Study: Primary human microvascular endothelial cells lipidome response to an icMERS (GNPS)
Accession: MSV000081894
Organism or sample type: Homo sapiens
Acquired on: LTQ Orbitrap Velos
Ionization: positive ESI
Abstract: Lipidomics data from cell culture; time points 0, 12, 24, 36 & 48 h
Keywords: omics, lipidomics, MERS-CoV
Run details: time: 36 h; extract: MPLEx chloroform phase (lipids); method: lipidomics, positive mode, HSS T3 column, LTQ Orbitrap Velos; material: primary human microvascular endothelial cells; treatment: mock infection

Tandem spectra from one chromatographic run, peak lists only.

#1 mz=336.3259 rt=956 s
184.1747 32
212.2654 35
238.2676 49
240.2823 57
301.3019 397
318.3145 116
319.3382 999

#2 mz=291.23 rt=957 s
147.0486 64
151.1341 68
163.1678 31
167.1709 32
179.1299 32
195.2339 34
207.1731 36
235.2393 65
245.2388 115
255.3040 111
273.1935 999
274.1429 37

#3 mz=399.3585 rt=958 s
199.1968 171
255.2710 103
272.2026 51
273.3276 64
296.3381 211
299.1958 999
325.2946 46
339.3661 55
341.3450 147
343.2292 68
353.2051 68
357.2988 38
381.3334 306
382.3069 88

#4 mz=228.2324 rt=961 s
96.9867 72
170.1003 42
175.1407 322
187.0326 68
193.1728 704
210.1880 381
211.1889 999

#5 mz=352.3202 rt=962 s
95.0854 302
97.1011 59
109.1012 294
121.1012 58
123.1169 217
135.1171 64
137.1327 116
141.1275 68
142.1593 249
161.1327 64
299.2735 62
317.2845 180
335.2950 999
352.3239 286

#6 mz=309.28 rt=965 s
95.0854 128
109.1012 339
121.1012 99
123.1170 241
137.1329 147
149.1327 126
151.1485 181
165.1641 102
197.1517 87
251.2376 256
267.2686 259
291.2321 104
291.2683 161
309.2780 999

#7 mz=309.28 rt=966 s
111.1523 43
123.1111 99
137.1315 51
151.1893 122
165.1060 77
193.2097 41
197.2259 44
225.1829 45
251.2080 303
253.1439 74
273.2097 269
277.2409 84
291.2715 999
292.2229 44

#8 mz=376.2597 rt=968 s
123.1271 65
156.9521 110
233.1862 58
255.2820 57
274.1537 52
292.2021 104
293.2280 552
302.2054 172
316.3313 70
330.6797 52
341.2244 109
357.3060 64
358.2715 999
359.2591 424

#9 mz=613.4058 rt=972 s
198.2409 147
298.2713 999
299.2918 135
399.2877 963
416.1959 160
481.4235 885
501.3820 152
538.4009 280
553.3713 182
555.5097 365
557.1976 164
578.4172 199
595.4579 541
596.4580 610

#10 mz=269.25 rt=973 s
109.1042 110
123.0914 117
127.0920 84
137.1603 116
149.1622 110
163.1788 59
191.2001 54
209.1725 56
211.1841 38
213.1111 44
227.1534 40
233.2254 567
241.2509 37
251.2069 999

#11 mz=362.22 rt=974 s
101.0834 120
113.0318 81
123.0952 122
157.1146 76
215.1197 82
222.2020 119
267.1693 115
299.3500 140
304.1060 90
306.3567 126
316.3253 156
326.3774 92
344.3352 999
345.1780 788

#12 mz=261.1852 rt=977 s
88.9921 102
107.0905 552
139.1862 85
149.1434 272
163.1923 144
177.0985 774
187.0828 123
191.2149 594
203.1449 182
205.1565 261
215.1896 82
217.2344 180
219.1459 97
243.1855 999

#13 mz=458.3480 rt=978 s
103.0389 418
121.0649 655
133.0862 831
147.0806 117
165.0913 881
177.1125 142
209.1175 361
227.1281 90
233.1894 53
247.2061 320
271.1539 87
291.2322 427
315.1805 999
441.3219 68

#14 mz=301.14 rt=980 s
140.1275 278
149.0904 296
173.1652 319
179.2073 114
189.1858 199
201.2191 170
217.1230 999
227.2462 115
243.3034 166
245.1685 340
255.1913 621
264.1110 251
273.2663 161
283.0120 859

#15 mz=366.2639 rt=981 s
207.2316 117
297.1231 228
303.3079 56
306.3155 64
308.2124 95
309.1598 58
310.2855 67
320.3883 64
321.3588 72
330.2418 176
331.3870 111
338.3847 69
348.2794 999
349.2823 814

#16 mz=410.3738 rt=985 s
211.2023 44
250.1710 62
288.1482 78
318.2199 48
350.2922 747
351.1139 44
352.3062 418
364.4229 96
365.3839 57
369.2249 52
374.3091 150
375.3104 57
392.3040 999
393.3156 601

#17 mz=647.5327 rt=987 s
140.1668 34
396.3486 43
460.4499 82
508.4638 692
509.4403 33
517.3931 39
526.4751 102
534.6867 58
535.4836 999
547.4581 188
576.4393 53
600.5995 363
629.5648 137
630.5208 32

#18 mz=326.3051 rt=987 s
284.2954 145
298.3110 770
326.3059 999

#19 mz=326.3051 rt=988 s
183.0467 514
228.2095 36
251.1118 34
256.2437 39
270.3075 59
280.2678 47
281.2819 48
284.3385 184
290.2348 50
291.3375 89
294.3114 35
298.3382 999
308.3394 482
309.2960 434

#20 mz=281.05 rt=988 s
123.1600 91
151.0936 111
155.1660 39
167.2038 61
179.1818 103
206.1538 139
207.1577 384
211.2151 37
221.2389 50
223.2141 163
235.2066 86
239.0898 74
263.2507 999
264.3197 281

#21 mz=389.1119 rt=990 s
123.0871 276
255.2359 112
263.1629 357
269.3315 201
277.1797 97
315.1698 131
331.2304 109
333.2911 130
343.2856 138
347.2680 101
353.3473 144
361.1209 106
371.3505 999
372.2693 413

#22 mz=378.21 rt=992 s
101.0917 203
123.1501 240
193.0836 398
227.2418 348
228.2687 523
252.0498 125
333.2993 181
334.3512 134
342.4142 117
346.4178 119
350.1901 118
359.6776 137
360.3225 999
361.2671 860

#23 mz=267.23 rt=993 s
95.1042 45
109.1452 54
123.1233 123
151.1761 135
155.1231 47
165.1396 130
169.1604 63
179.1975 47
183.1775 164
193.2454 60
209.2409 67
211.0843 87
231.2516 189
249.2220 999

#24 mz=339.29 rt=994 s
151.1855 31
217.1147 59
279.3066 40
283.2154 205
293.2556 169
303.2920 91
321.2868 999
322.3004 37

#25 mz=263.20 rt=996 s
109.1012 53
123.1170 103
135.0807 200
149.0964 111
151.0757 175
161.0965 96
165.0913 134
175.1120 220
178.0946 72
179.1072 103
189.1277 83
245.1907 50
245.2271 67
263.2013 999

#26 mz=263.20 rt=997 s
135.0955 167
137.1770 56
149.1208 198
151.1793 121
161.1781 63
163.0838 94
165.1170 119
175.0713 290
179.1857 153
189.2100 91
193.1508 74
205.2433 84
207.0722 96
245.1969 999

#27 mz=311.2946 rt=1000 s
95.1252 261
109.0794 490
123.1211 357
127.0987 154
137.1486 292
149.1773 171
151.1552 999
165.1829 415
179.2019 245
191.1898 300
205.1683 193
233.2757 232
275.2662 892
293.2477 783

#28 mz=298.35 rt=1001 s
235.2115 47
242.2595 38
245.2603 57
252.2564 52
256.2291 36
262.2611 165
263.2757 228
280.2244 999
281.2286 903

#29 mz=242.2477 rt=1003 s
81.0381 106
112.0971 70
144.1448 202
150.1009 84
164.9708 69
171.2182 77
183.0552 71
184.0665 66
196.0672 147
198.1770 79
207.2563 386
224.2076 999
225.1355 767
226.0337 66

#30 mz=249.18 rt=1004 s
109.0889 253
123.0987 201
135.0786 112
137.1289 141
149.1221 145
151.1784 245
163.1792 111
165.1190 244
175.1878 169
179.1679 203
189.1683 73
193.1732 338
207.1664 71
231.2395 999

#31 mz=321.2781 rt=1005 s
109.0827 75
123.1635 91
137.1810 77
149.1937 75
163.1837 87
191.2022 90
209.1203 223
219.1803 91
261.2141 80
263.2102 124
265.2157 133
275.3046 113
285.3148 162
303.2536 999

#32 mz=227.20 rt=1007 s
121.1579 82
125.1144 59
139.1813 68
149.1152 47
151.1798 69
163.1759 43
165.0587 402
167.1441 109
169.1264 659
181.1289 72
183.1405 59
191.2310 566
195.1737 40
209.1863 999

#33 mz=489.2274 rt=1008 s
105.0699 999
119.0493 121
377.2542 55

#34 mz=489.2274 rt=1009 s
105.0388 445
119.0399 340
207.2159 140
229.0676 386
233.2056 158
247.1906 196
265.1632 342
293.0776 667
369.1703 750
377.3598 248
383.1739 999
433.2667 131
471.3683 215
472.3353 135

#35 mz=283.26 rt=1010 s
95.1153 69
109.1134 80
123.1209 150
137.1285 129
141.1660 82
151.1084 102
163.1945 81
177.1719 81
207.1929 61
213.1012 58
227.2560 54
241.1896 71
247.2850 592
265.2617 999

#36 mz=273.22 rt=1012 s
109.1010 21
135.0807 59
147.1171 74
149.0967 19
159.1171 27
167.1432 19
189.1279 21
199.1488 20
203.1435 26
217.1224 25
217.1592 54
255.1747 28
255.2113 74
273.2216 999

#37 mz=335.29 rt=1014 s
95.0897 80
109.1374 69
123.1055 82
137.1391 72
151.1541 77
165.1478 83
195.1587 105
235.2078 83
237.1718 86
277.3288 65
279.2946 83
299.3183 229
317.3020 999
318.3759 98

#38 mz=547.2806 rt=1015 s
133.0861 235
184.0737 172
255.2324 999
264.2689 297
335.3422 226
349.2589 433
350.2621 166
393.3232 82
435.3243 98
436.3272 124
461.2648 178
461.3846 571
462.3878 589
530.5307 298

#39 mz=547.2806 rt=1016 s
255.3137 302
264.2748 73
349.3344 179
350.3455 80
435.3911 338
436.4074 180
461.4766 421
462.5007 323
513.3725 61
518.4806 93
530.4843 637
531.4014 513
537.1251 62
539.9150 999

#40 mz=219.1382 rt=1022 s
107.1361 52
119.1270 38
121.0984 44
135.1211 419
141.0010 159
149.1104 806
159.0746 162
161.1621 89
163.2094 396
173.2054 111
177.1745 149
178.0050 142
191.1284 253
201.1218 999

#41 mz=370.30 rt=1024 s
227.1038 931
310.2821 38
314.2315 42
352.3464 382
353.2552 999

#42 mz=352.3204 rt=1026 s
95.0854 270
97.1010 54
109.1012 225
123.1169 179
135.1170 60
137.1327 104
141.1276 67
142.1593 99
161.1327 63
299.2738 54
307.2998 105
317.2843 207
335.2949 999
352.3220 154

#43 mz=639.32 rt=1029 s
151.0160 111
181.0262 67
235.1250 53
255.2321 47
313.1203 71
369.1828 731
377.0916 94
433.1541 205
527.1935 113
555.2643 67
583.2574 424
611.3268 999
621.3130 57
639.3220 829

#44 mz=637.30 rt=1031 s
393.0868 64
525.1810 221
581.2430 999
637.3062 318

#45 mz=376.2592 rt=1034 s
97.1255 107
99.1351 119
113.1177 98
157.1725 123
236.2040 76
246.1173 75
292.3370 98
293.2411 780
302.2873 353
313.1908 105
340.4063 72
341.1992 283
358.3225 999
359.1826 683

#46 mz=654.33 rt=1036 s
107.9224 70
133.0863 203
134.0588 67
239.1700 82
365.7875 84
368.1669 116
369.1822 249
370.1856 237
532.6303 81
542.1793 112
580.2324 118
597.2415 138
598.2424 999
636.2935 354

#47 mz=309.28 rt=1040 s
95.0854 82
109.1012 217
123.1170 136
137.1328 69
149.1329 74
151.1484 104
163.1485 44
165.1643 75
251.2374 246
267.2686 183
273.2584 57
291.2315 49
291.2688 117
309.2784 999

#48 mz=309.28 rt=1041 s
109.0944 145
123.1217 77
135.1540 52
137.0853 56
149.1395 60
151.1286 122
165.2007 124
221.2586 50
251.2061 371
253.2119 121
267.3352 61
273.2553 271
277.3320 88
291.2947 999

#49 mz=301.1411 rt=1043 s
137.0754 94
140.1817 78
149.1400 298
173.1272 73
175.0987 79
189.0994 183
201.1726 94
217.0691 999
231.2175 73
240.3019 119
245.2047 235
255.1645 140
264.0480 109
283.2331 526

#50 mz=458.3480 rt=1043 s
103.0387 58
121.0649 781
133.0862 980
147.0807 130
163.1124 59
165.0913 954
177.1129 166
209.1177 380
227.1283 118
247.2059 357
271.1531 109
291.2323 509
315.1804 999
441.3225 70

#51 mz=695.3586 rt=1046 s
184.0507 177
438.6569 198
455.3744 189
487.0977 168
510.3973 216
570.6336 183
619.5349 262
635.4789 285
637.4601 559
676.7119 295
677.5464 999
678.5370 923
686.5365 690
687.1422 201

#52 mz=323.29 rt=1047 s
95.1154 41
109.1252 96
123.0650 136
149.0989 58
151.1507 51
163.2135 55
165.2166 58
179.1960 48
181.2028 41
191.1031 63
267.1226 121
277.2620 66
287.2310 259
305.2658 999

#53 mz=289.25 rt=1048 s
149.0715 100
163.1811 106
171.1866 57
177.1114 94
191.1452 169
205.1762 114
215.1733 318
217.1455 178
219.2378 86
229.2071 54
231.2192 75
233.1719 383
261.3196 57
271.2328 999

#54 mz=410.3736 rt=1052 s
210.2450 36
250.2817 41
312.3009 33
350.3313 415
352.2693 283
354.2328 63
363.6844 32
364.3479 67
365.2490 52
369.0290 86
374.3827 93
375.3198 36
392.3013 999
393.2454 366

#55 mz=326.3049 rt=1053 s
284.2954 179
298.3110 779
326.3059 999

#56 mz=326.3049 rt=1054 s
183.0906 418
228.2384 53
270.2493 31
284.3131 164
291.2705 86
298.2740 999
308.2321 351
309.2515 303

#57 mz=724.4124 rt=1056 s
171.1942 203
255.2948 873
521.4572 140
544.4589 133
605.4557 150
626.8317 150
661.6030 180
666.6301 271
689.6010 383
694.7387 274
706.0689 159
706.7299 663
707.5220 999
715.9648 262

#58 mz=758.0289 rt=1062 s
255.2782 240
281.2387 220
282.1803 196
340.0272 552
502.9394 194
645.7318 175
646.6466 126
659.4518 83
671.4748 85
722.5916 206
730.8679 102
739.7512 277
740.6392 999
741.7888 198

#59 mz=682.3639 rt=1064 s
255.2510 159
637.3617 999
664.7048 69
665.5197 655

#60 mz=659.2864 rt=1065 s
255.2520 94
283.1079 60
391.2238 85
459.2769 190
460.3719 128
546.5096 60
547.5724 120
597.3606 58
599.3677 61
640.9290 200
641.5901 809
642.5239 999
648.0859 74
650.8948 260

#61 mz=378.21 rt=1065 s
99.1362 322
109.0999 355
109.8942 382
163.1121 351
189.8209 405
266.1739 370
293.2793 327
314.3432 467
328.2498 356
343.6520 304
360.2981 999

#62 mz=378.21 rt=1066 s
97.0128 129
99.1116 138
101.1292 133
115.1327 127
123.1118 198
137.1431 118
157.1604 108
248.2892 106
265.2311 112
293.2526 108
342.3024 120
360.3454 999
361.3082 719
363.3011 198

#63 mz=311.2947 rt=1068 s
109.1216 487
123.1031 365
125.1056 160
135.0789 146
137.1373 242
151.1688 999
165.1611 439
177.1878 140
179.2088 229
191.2090 317
205.2458 163
233.2126 246
275.3041 837
293.2715 688

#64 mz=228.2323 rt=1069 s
166.2057 92
170.0465 44
175.1592 382
192.2459 67
193.1739 771
211.2118 999

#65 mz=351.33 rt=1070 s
109.0945 117
123.1024 61
149.0944 66
151.1917 194
191.2277 145
193.2233 43
219.2663 33
229.1581 36
295.2575 57
305.3161 35
333.3523 999
334.3978 84

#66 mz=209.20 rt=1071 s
121.1337 65
139.1545 107
149.0601 733
151.1531 43
153.1120 72
167.1852 423
191.0429 999

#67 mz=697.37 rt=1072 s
355.3438 62
565.4075 89
577.5998 40
591.2153 140
599.6250 136
628.5069 31
637.4009 260
638.2972 39
639.4562 999
662.4138 54
679.4510 47
680.4285 172

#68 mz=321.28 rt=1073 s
109.1154 84
149.0912 121
151.1580 103
191.1096 65
209.1650 167
219.2221 57
221.2356 54
223.2374 58
237.1117 82
251.1933 85
263.2143 163
265.2566 117
285.3416 106
303.2369 999

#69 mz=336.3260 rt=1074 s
95.0855 206
97.1011 122
109.1012 204
121.1013 114
123.1169 158
128.1072 94
135.1171 97
137.1328 83
149.1327 90
161.1327 81
175.1485 82
301.2893 584
319.3001 999
336.3248 967

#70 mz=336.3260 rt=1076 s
226.2713 40
252.2378 37
254.2751 32
266.2948 31
301.3377 386
318.3597 116
319.3442 999

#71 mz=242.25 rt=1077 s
57.0190 43
111.1063 34
128.0605 57
140.1835 50
151.1886 45
168.1829 48
189.1542 157
198.0525 41
200.1395 53
207.2622 422
211.2016 52
214.1666 94
224.2234 999
225.2593 487

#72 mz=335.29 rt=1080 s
109.1250 102
137.0976 71
179.1730 69
193.2198 85
209.2373 87
221.1086 105
223.2744 72
235.2960 73
237.2869 69
251.2239 85
277.3291 70
279.2741 117
317.3167 999
318.2815 73

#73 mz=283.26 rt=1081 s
95.1173 54
109.0725 92
125.1029 46
137.1763 93
151.1308 89
169.2011 46
177.1171 66
191.2460 50
213.1659 48
223.0912 48
227.0928 80
241.1990 78
247.2933 448
265.2524 999

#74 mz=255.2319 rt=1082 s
137.1097 39
143.1832 43
157.2063 54
171.2137 97
195.1391 304
209.1696 35
237.2471 999
238.2863 47

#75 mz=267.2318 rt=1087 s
95.0855 227
109.1012 273
113.0598 214
123.1170 276
137.1327 355
151.1485 202
165.1277 152
165.1641 115
179.1436 139
183.1382 330
221.2266 123
231.2112 136
249.2218 465
267.2321 999

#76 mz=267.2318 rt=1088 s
109.0825 70
123.1037 126
137.1401 102
151.1401 91
155.1266 60
165.1116 149
169.1259 48
179.2180 61
183.1798 170
209.1449 53
211.1462 53
221.2218 168
231.2070 180
249.1960 999

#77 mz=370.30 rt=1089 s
106.0444 35
227.0912 571
241.1754 91
247.1842 41
248.2271 59
281.2668 40
310.2517 31
314.2865 50
335.3394 39
352.3538 323
353.2671 999

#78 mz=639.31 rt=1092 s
369.1832 98
393.0870 47
394.0903 73
395.0929 67
526.1849 134
527.1879 310
582.2473 211
583.2506 999
611.3278 95
639.3150 178

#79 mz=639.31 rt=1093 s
527.2042 42
582.5259 310
583.2980 999
611.3497 145

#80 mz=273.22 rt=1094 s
109.1012 44
127.1120 32
147.1172 184
149.1330 25
159.1171 61
167.1434 37
199.1485 41
203.1435 25
217.1591 38
229.1954 23
245.2270 28
255.1751 27
255.2112 128
273.2216 999

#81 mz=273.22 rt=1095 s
109.1331 61
127.1009 90
147.1010 440
149.1681 71
159.1040 178
173.2240 82
199.2322 91
203.2100 60
213.2619 48
217.1489 60
227.2358 50
229.2565 90
245.3022 214
255.2134 999

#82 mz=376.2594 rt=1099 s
97.1103 87
99.0623 132
113.0162 82
157.1559 167
233.2234 164
236.2962 114
293.2189 672
302.1632 422
316.3839 304
341.2854 403
348.3665 146
357.3989 176
358.2981 917
359.3005 999

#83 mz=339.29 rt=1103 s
113.0758 31
195.2128 31
263.2906 38
265.2408 56
279.2834 62
281.2662 30
283.1961 171
293.2709 318
303.3350 72
321.2919 999
322.3445 67

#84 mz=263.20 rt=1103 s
95.0855 29
109.1012 31
123.1171 62
135.0807 90
149.0963 51
151.0758 77
161.0964 49
165.0913 62
175.1121 107
179.1071 49
189.1278 29
245.1909 35
245.2269 60
263.2010 999

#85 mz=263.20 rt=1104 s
135.1600 151
147.1556 48
149.1495 213
151.1381 141
161.1759 71
165.1049 106
175.1118 306
193.1408 66
203.1389 42
205.1790 89
207.2121 98
221.1959 49
245.2172 999
246.1243 35

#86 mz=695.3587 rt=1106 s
227.2620 169
309.3603 235
506.4930 70
589.3701 96
601.3822 102
637.4863 146
639.2587 104
642.6414 119
660.0969 113
664.6872 79
672.3798 76
677.2669 467
678.3281 657
686.6056 999

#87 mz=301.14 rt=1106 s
135.0809 13
140.1436 23
149.0600 71
188.0837 16
189.0914 58
216.1146 12
217.1228 272
231.1376 9
240.2320 12
245.1536 11
263.7354 10
282.3170 14
283.2059 17
301.1417 999

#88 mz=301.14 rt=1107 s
140.1343 112
149.0802 303
163.1966 69
175.2115 71
189.0906 255
217.1017 999
227.1412 134
231.1952 78
243.2116 81
245.2140 222
255.1999 125
282.2425 230
283.3092 688
284.2728 80

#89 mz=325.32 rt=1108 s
109.0802 100
123.0648 164
137.1788 93
151.1122 128
165.2002 104
179.1620 86
251.1783 95
265.2448 80
269.1515 258
279.1744 83
280.1428 78
289.3391 216
298.3174 439
307.2620 999

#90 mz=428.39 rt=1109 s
98.9841 445
105.9755 479
117.0914 682
123.1171 411
162.9240 410
164.0910 525
165.0909 999
196.9664 370
208.8680 423
283.1912 408
362.7381 450
398.3533 361

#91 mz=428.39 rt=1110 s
123.0930 38
299.1782 89
316.1920 40
340.9486 148
365.3193 114
368.3756 41
370.4073 80
373.1940 108
382.3738 52
383.2748 148
393.3568 102
410.4879 268
411.2795 999
419.8586 45
